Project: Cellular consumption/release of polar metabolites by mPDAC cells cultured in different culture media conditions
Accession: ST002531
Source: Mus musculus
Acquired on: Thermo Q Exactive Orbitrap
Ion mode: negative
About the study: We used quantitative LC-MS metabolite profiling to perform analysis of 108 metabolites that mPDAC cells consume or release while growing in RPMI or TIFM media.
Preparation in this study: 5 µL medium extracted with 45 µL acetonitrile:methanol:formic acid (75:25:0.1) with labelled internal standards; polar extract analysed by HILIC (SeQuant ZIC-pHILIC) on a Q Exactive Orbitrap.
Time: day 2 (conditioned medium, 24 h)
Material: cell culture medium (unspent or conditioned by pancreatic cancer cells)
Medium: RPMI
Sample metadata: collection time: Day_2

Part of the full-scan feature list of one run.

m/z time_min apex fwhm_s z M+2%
94.978 10.38 1.3e5 19 - -
470.177 10.38 8.6e4 8 - -
78.960 10.38 7.1e4 12 - -
250.079 10.38 5.2e4 9 - -
865.178 10.38 4.9e4 8 - -
159.031 10.38 4.9e4 65 - -
159.459 10.38 4.6e4 8 - -
662.402 10.38 4.4e4 14 - -
294.403 10.38 4.1e4 14 - -
506.355 10.38 3.7e4 11 - -
250.852 10.38 3.4e4 13 - -
116.036 10.38 3.4e4 6 - -
146.693 10.38 3.4e4 8 - -
465.160 10.38 2.9e4 8 - -
237.872 10.38 2.9e4 20 - -
384.522 10.38 2.9e4 23 - -
586.767 10.38 2.8e4 28 - -
108.137 10.38 2.8e4 13 - -
130.846 10.38 2.7e4 18 - -
159.509 10.38 2.5e4 7 - -
245.161 10.38 2.5e4 7 - -
197.527 10.38 2.4e4 31 - -
71.795 10.38 2.3e4 8 - -
117.436 10.38 2.3e4 17 - -
74.843 10.38 2.3e4 11 - -
113.226 10.38 2.2e4 8 - -
86.409 10.38 2.1e4 38 - -
76.767 10.38 2.1e4 11 - -
320.559 10.38 2.1e4 13 - -
72.690 10.38 2.1e4 17 - -
74.229 10.38 2.0e4 15 - -
106.070 10.40 1.5e5 12 - -
102.057 10.40 1.4e5 9 - -
263.057 10.40 7.8e4 8 - -
226.096 10.40 7.0e4 13 - -
188.964 10.40 5.8e4 12 - -
521.152 10.40 4.9e4 6 - -
516.135 10.40 4.9e4 8 - -
301.066 10.40 3.8e4 18 - -
350.363 10.40 3.7e4 30 - -
364.064 10.40 3.4e4 11 - -
168.751 10.40 3.3e4 31 - -
192.244 10.40 3.0e4 23 - -
119.312 10.40 3.0e4 30 - -
189.042 10.40 2.9e4 34 - -
500.058 10.40 2.9e4 7 - -
85.192 10.40 2.8e4 9 - -
256.743 10.40 2.8e4 33 - -
119.946 10.40 2.8e4 14 - -
107.594 10.40 2.7e4 25 - -
89.206 10.40 2.6e4 26 - -
152.924 10.40 2.6e4 18 - -
829.250 10.40 2.6e4 14 - -
360.116 10.40 2.6e4 12 - -
176.458 10.40 2.4e4 18 - -
103.899 10.40 2.2e4 13 - -
97.989 10.40 2.2e4 14 - -
83.742 10.40 2.0e4 11 - -
347.099 10.42 1.3e5 11 - -
168.029 10.42 1.2e5 14 - -
342.082 10.42 1.1e5 12 - -
123.903 10.42 1.1e5 94 - -
159.516 10.42 9.8e4 12 - -
293.101 10.42 6.0e4 12 - -
753.654 10.42 3.2e4 11 - -
232.613 10.42 3.1e4 30 - -
97.521 10.42 2.9e4 14 - -
469.736 10.42 2.8e4 30 - -
436.947 10.42 2.8e4 8 - -
301.904 10.42 2.5e4 38 - -
227.528 10.42 2.3e4 11 - -
75.477 10.42 2.3e4 23 - -
113.812 10.42 2.3e4 8 - -
287.175 10.42 2.2e4 45 - -
81.046 10.42 2.0e4 60 - -
298.118 10.44 1.9e5 9 - -
151.082 10.44 1.3e5 11 - -
186.042 10.44 1.3e5 12 - -
147.044 10.44 1.0e5 12 - -
267.013 10.44 9.4e4 12 - -
151.050 10.44 5.8e4 11 - -
196.054 10.44 5.1e4 12 - -
114.057 10.44 5.0e4 51 - -
553.772 10.44 4.5e4 9 - -
146.031 10.44 4.1e4 12 - -
369.081 10.44 3.7e4 11 - -
156.344 10.44 3.6e4 11 - -
250.990 10.44 3.5e4 11 - -
469.731 10.44 3.5e4 14 - -
327.164 10.44 3.3e4 5 - -
98.829 10.44 3.2e4 13 - -
411.495 10.44 3.0e4 14 - -
149.316 10.44 2.8e4 15 - -
88.784 10.44 2.8e4 11 - -
165.602 10.44 2.7e4 36 - -
158.588 10.44 2.7e4 14 - -
85.210 10.44 2.6e4 11 - -
102.876 10.44 2.5e4 9 - -
340.996 10.44 2.5e4 13 - -
99.418 10.44 2.2e4 33 - -
81.553 10.44 2.1e4 15 - -
179.924 10.44 2.1e4 30 - -
110.026 10.44 2.0e4 9 - -
79.106 10.44 1.9e4 31 - -
198.956 10.46 1.9e5 80 - -
269.129 10.46 1.7e5 11 - -
193.046 10.46 1.4e5 9 - -
151.080 10.46 8.6e4 12 - -
154.052 10.46 7.1e4 13 - -
197.960 10.46 6.3e4 68 - -
315.083 10.46 5.5e4 12 - -
499.169 10.46 5.1e4 8 - -
144.068 10.46 5.0e4 49 - -
213.039 10.46 5.0e4 15 - -
494.153 10.46 4.8e4 9 - -
244.061 10.46 3.5e4 11 - -
94.773 10.46 3.0e4 31 - -
155.717 10.46 2.4e4 8 - -
74.219 10.46 2.0e4 21 - -
149.057 10.47 1.0e5 14 - -
85.013 10.47 8.7e4 69 - -
151.087 10.47 4.9e4 14 - -
332.181 10.47 4.9e4 11 - -
283.109 10.47 3.2e4 6 - -
74.994 10.47 1.9e4 14 - -
165.051 10.49 1.7e5 12 - -
193.066 10.49 1.3e5 14 - -
136.100 10.49 1.2e5 12 - -
334.000 10.49 5.4e4 9 - -
146.028 10.49 4.4e4 23 - -
256.022 10.51 9.9e4 11 - -
255.068 10.51 6.5e4 11 - -
288.116 10.51 5.4e4 8 - -
283.099 10.51 3.6e4 7 - -
236.079 10.51 3.4e4 17 - -
140.073 10.51 3.3e4 27 - -
256.238 10.51 3.2e4 24 - -
97.974 10.51 2.9e4 8 - -
124.002 10.51 2.7e4 64 - -
310.098 10.53 1.5e5 8 - -
306.085 10.53 5.4e4 6 - -
305.081 10.53 5.1e4 11 - -
132.018 10.53 2.5e4 14 - -
125.903 10.53 2.5e4 9 - -
132.025 10.55 1.2e5 5 - -
332.080 10.55 3.3e4 7 - -
159.461 10.55 3.1e4 17 - -
142.918 10.55 2.6e4 14 - -
85.251 10.55 2.5e4 12 - -
227.130 10.55 2.1e4 9 - -
166.083 10.57 1.8e5 12 - -
115.004 10.57 1.5e5 7 - -
638.060 10.57 5.5e4 19 - -
141.020 10.57 3.7e4 26 - -
167.059 10.57 3.7e4 24 - -
80.966 10.57 3.6e4 19 - -
116.036 10.57 3.5e4 14 - -
199.956 10.57 3.5e4 69 - -
132.044 10.57 2.9e4 15 - -
250.850 10.57 2.8e4 27 - -
240.019 10.57 2.8e4 8 - -
154.013 10.59 7.7e4 15 - -
114.020 10.59 7.5e4 17 - -
133.028 10.59 6.6e4 11 - -
220.028 10.59 4.4e4 14 - -
413.985 10.59 3.3e4 12 - -
137.987 10.59 2.7e4 26 - -
541.274 10.59 2.3e4 8 - -
317.162 10.59 2.2e4 8 - -
337.002 10.59 2.1e4 14 - -
273.096 10.61 2.3e5 10 - -
137.042 10.61 1.7e5 13 - -
88.041 10.61 1.2e5 15 - -
436.059 10.61 8.2e4 14 - -
450.099 10.61 6.6e4 8 - -
454.112 10.61 6.2e4 10 - -
287.052 10.61 6.0e4 12 - -
209.061 10.61 5.9e4 9 - -
315.090 10.61 3.6e4 10 - -
222.064 10.61 3.2e4 11 - -
235.971 10.61 3.2e4 12 - -
662.411 10.61 3.1e4 20 - -
265.069 10.61 3.0e4 8 - -
115.980 10.61 2.8e4 11 - -
115.603 10.61 2.5e4 17 - -
233.976 10.61 2.3e4 31 - -
74.223 10.61 2.3e4 13 - -
162.539 10.61 2.1e4 10 - -
109.794 10.61 2.1e4 23 - -
118.034 10.63 1.6e5 13 - -
191.021 10.63 1.1e5 30 - -
269.083 10.63 1.1e5 11 - -
179.031 10.63 1.1e5 12 - -
136.055 10.63 6.8e4 14 - -
159.519 10.63 6.2e4 17 - -
74.025 10.63 4.6e4 11 - -
121.037 10.63 4.2e4 8 - -
662.392 10.63 3.2e4 19 - -
125.901 10.63 3.1e4 28 - -
192.245 10.63 2.7e4 15 - -
465.966 10.63 2.7e4 27 - -
123.057 10.63 2.5e4 18 - -
138.021 10.63 2.3e4 23 - -
119.946 10.63 2.2e4 13 - -
74.844 10.63 2.1e4 12 - -
106.004 10.63 2.1e4 36 - -
187.044 10.63 2.1e4 15 - -
136.052 10.65 1.9e5 18 - -
132.036 10.65 1.5e5 12 - -
132.027 10.65 1.2e5 11 - -
317.061 10.65 5.9e4 13 - -
136.032 10.65 5.5e4 14 - -
464.134 10.65 3.6e4 10 - -
339.043 10.65 3.1e4 10 - -
446.085 10.65 3.0e4 8 - -
140.244 10.65 3.0e4 12 - -
115.962 10.65 2.5e4 19 - -
216.019 10.65 2.1e4 8 - -
158.589 10.65 1.9e4 17 - -
115.965 10.65 1.9e4 8 - -
136.027 10.67 8.4e4 12 - -
136.062 10.67 7.2e4 12 - -
136.057 10.67 6.6e4 18 - -
123.038 10.67 5.7e4 11 - -
197.041 10.67 4.0e4 33 - -
75.037 10.67 2.4e4 10 - -
157.052 10.67 2.4e4 30 - -
98.806 10.67 2.0e4 12 - -
136.025 10.69 5.8e4 11 - -
137.050 10.69 5.5e4 10 - -
306.997 10.69 5.5e4 20 - -
309.008 10.69 4.1e4 23 - -
313.047 10.69 3.9e4 11 - -
295.000 10.69 3.8e4 11 - -
136.002 10.69 3.6e4 14 - -
192.913 10.69 2.8e4 39 - -
135.046 10.69 2.3e4 41 - -
140.073 10.69 2.2e4 29 - -
136.071 10.69 2.1e4 8 - -
171.068 10.69 2.1e4 54 - -
97.521 10.69 2.1e4 19 - -
360.118 10.69 2.1e4 53 - -
127.062 10.69 1.9e4 12 - -
311.011 10.71 1.6e5 20 1 -
136.059 10.71 1.5e5 6 - -
138.988 10.71 1.1e5 86 - -
353.152 10.71 7.8e4 13 - -
94.990 10.71 6.1e4 6 - -
128.046 10.71 6.0e4 11 - -
132.046 10.71 5.0e4 14 - -
307.994 10.71 3.8e4 21 - -
490.203 10.71 3.5e4 12 - -
236.046 10.71 3.4e4 13 - -
132.015 10.71 3.1e4 20 - -
117.058 10.71 3.1e4 13 - -
194.006 10.71 3.0e4 11 - -
192.015 10.71 3.0e4 6 - -
423.941 10.71 3.0e4 5 - -
294.402 10.71 2.6e4 33 - -
203.058 10.71 2.3e4 8 - -
273.885 10.71 1.9e4 29 - -
85.030 10.73 1.6e5 13 - -
312.008 10.73 1.1e5 19 - -
166.016 10.73 7.1e4 11 - -
121.029 10.73 4.4e4 8 - -
263.992 10.73 3.8e4 16 - -
389.986 10.73 3.6e4 21 - -
334.996 10.73 3.0e4 10 - -
369.978 10.73 2.9e4 13 - -
350.359 10.73 2.8e4 38 2 -
341.112 10.73 2.7e4 30 - -
363.986 10.75 1.0e5 12 - -
196.040 10.75 5.5e4 14 - -
117.058 10.75 4.4e4 16 - -
362.999 10.75 3.9e4 10 - -
137.051 10.75 3.0e4 7 - -
308.101 10.77 1.8e5 14 - -
383.976 10.77 9.0e4 24 - -
198.020 10.77 7.1e4 18 - -
274.106 10.77 4.5e4 12 - -
78.919 10.77 3.7e4 31 - -
153.068 10.77 2.7e4 19 - -
172.971 10.77 2.5e4 10 - -
175.062 10.77 2.3e4 24 - -
179.040 10.77 2.2e4 13 - -
183.051 10.79 1.1e5 12 - -
253.034 10.79 8.6e4 13 - -
388.989 10.79 5.1e4 23 - -
73.048 10.79 3.6e4 8 - -
159.458 10.79 2.3e4 16 - -
175.026 10.81 2.2e5 13 1 -
118.042 10.81 1.9e5 17 - -
623.138 10.81 1.4e5 13 - -
285.021 10.81 4.2e4 12 - -
385.043 10.81 3.9e4 7 - -
142.918 10.81 3.5e4 29 - -
320.898 10.81 2.4e4 19 - -
157.125 10.81 2.1e4 20 - -
355.013 10.83 2.3e5 11 1 -
325.030 10.83 1.6e5 19 - -
432.991 10.83 1.0e5 10 - -
195.907 10.83 7.1e4 35 - -
277.966 10.83 5.0e4 24 - -
403.008 10.83 3.3e4 13 - -
131.055 10.83 2.9e4 13 - -
142.052 10.83 2.7e4 39 - -
332.061 10.83 2.3e4 10 - -
275.937 10.83 2.2e4 10 - -
510.968 10.83 2.2e4 11 - -
134.037 10.85 1.0e5 11 - -
188.941 10.85 7.2e4 22 - -
132.924 10.85 6.7e4 32 - -
181.040 10.85 5.5e4 7 - -
278.002 10.85 4.3e4 14 - -
136.937 10.85 2.4e4 13 - -
300.979 10.85 2.3e4 19 - -
159.067 10.85 2.1e4 25 - -
180.062 10.87 1.8e5 14 - -
272.885 10.87 8.6e4 34 - -
288.911 10.87 7.9e4 18 - -
281.013 10.87 6.2e4 13 - -
116.073 10.87 5.9e4 52 - -
326.014 10.87 5.2e4 11 - -
228.934 10.87 4.7e4 18 - -
172.027 10.87 4.2e4 30 - -
162.961 10.87 4.2e4 17 - -
298.916 10.87 3.8e4 24 - -
320.997 10.87 3.7e4 17 - -
335.904 10.87 2.5e4 11 - -
403.992 10.87 2.5e4 6 - -
196.905 10.87 2.3e4 28 - -
138.021 10.87 2.3e4 7 - -
77.970 10.87 2.3e4 29 - -
364.892 10.87 2.2e4 14 - -
175.956 10.87 2.2e4 16 - -
183.062 10.87 2.0e4 12 - -
645.119 10.87 2.0e4 11 - -
166.959 10.89 5.9e4 25 - -
311.904 10.89 5.8e4 14 - -
122.968 10.89 5.3e4 25 - -
336.901 10.89 5.1e4 28 - -
184.969 10.89 4.1e4 30 - -
134.974 10.89 3.4e4 20 - -
287.914 10.89 3.3e4 16 - -
210.092 10.89 3.2e4 17 - -
354.029 10.89 2.8e4 11 - -
309.105 10.89 2.5e4 13 - -
189.078 10.89 2.3e4 32 - -
326.030 10.89 2.3e4 12 - -
159.572 10.89 2.0e4 34 - -
312.901 10.91 4.2e4 12 - -
330.864 10.91 3.2e4 24 - -
210.045 10.91 2.3e4 10 - -
133.993 10.91 2.2e4 37 - -
286.914 10.93 1.9e5 14 - -
254.884 10.93 1.4e5 30 - -
233.926 10.93 1.3e5 17 1 -
296.040 10.93 9.8e4 19 - -
234.923 10.93 9.0e4 17 - -
292.893 10.93 7.1e4 14 - -
155.948 10.93 4.9e4 17 - -
74.025 10.93 2.5e4 10 - -
274.882 10.93 2.5e4 12 - -
70.050 10.93 2.0e4 7 - -
268.903 10.93 2.0e4 8 - -
252.886 10.95 1.5e5 30 - -
94.984 10.95 1.3e5 28 - -
276.934 10.95 7.3e4 34 - -
236.955 10.95 6.3e4 20 - -
411.093 10.95 5.3e4 20 - -
80.917 10.95 4.7e4 28 - -
370.871 10.95 4.0e4 13 - -
332.862 10.95 3.4e4 30 - -
314.933 10.95 2.4e4 18 - -
391.911 10.95 2.3e4 8 - -
212.930 10.95 2.1e4 16 - -
116.929 10.97 1.3e5 26 - -
209.936 10.97 8.3e4 16 - -
258.923 10.97 5.5e4 34 - -
211.933 10.97 4.6e4 14 - -
284.140 10.97 2.0e4 18 - -
189.042 10.97 1.9e4 19 - -
237.952 10.99 4.3e4 20 - -
424.008 10.99 3.4e4 10 - -
135.031 10.99 3.3e4 17 - -
140.920 10.99 3.3e4 32 - -
344.982 10.99 2.4e4 7 - -
406.905 10.99 2.1e4 16 - -
187.063 10.99 2.0e4 20 - -
313.933 11.01 1.4e5 19 - -
178.052 11.01 1.1e5 12 - -
286.164 11.01 7.0e4 11 - -
94.972 11.01 5.3e4 6 - -
490.963 11.01 4.8e4 11 - -
263.146 11.01 4.8e4 11 - -
298.095 11.01 4.8e4 14 - -
136.040 11.01 3.6e4 10 - -
423.934 11.01 2.5e4 17 - -
269.015 11.01 2.2e4 11 - -
412.985 11.03 1.1e5 11 1 26
